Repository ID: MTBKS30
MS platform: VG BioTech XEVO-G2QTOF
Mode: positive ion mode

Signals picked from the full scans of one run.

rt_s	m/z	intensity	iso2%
582	85.077	1.5e2	-
582	140.995	3.4e2	-
582	149.930	3.0e2	-
582	156.991	2.5e2	-
582	283.263	2.0e2	-
582	158.961	2.7e2	-
582	190.956	1.9e2	-
583	142.990	1.6e2	-
583	331.281	1.3e2	-
583	188.954	2.1e2	-
583	171.149	1.6e2	-
584	113.020	1.5e2	-
584	186.981	4.7e2	-
584	283.265	1.8e2	-
584	171.145	1.4e2	-
585	141.983	3.0e2	-
585	195.997	2.1e2	-
585	281.245	1.7e2	-
585	182.959	1.6e2	-
585	532.329	1.4e2	-
585	130.054	2.3e2	-
585	153.125	1.3e2	-
585	255.236	3.8e2	-
586	141.979	1.6e2	-
586	99.513	1.3e2	-
586	163.038	3.1e2	-
586	227.201	1.5e2	-
586	113.017	4.3e2	-
586	223.990	2.6e2	-
586	160.096	1.8e2	-
586	188.960	1.7e2	-
586	160.981	1.7e2	-
586	449.100	1.6e2	-
587	469.253	1.8e2	-
587	110.020	1.8e2	-
587	188.956	1.6e2	-
587	147.929	1.3e2	-
587	255.231	2.7e2	-
587	91.500	1.7e2	-
587	354.089	1.4e2	-
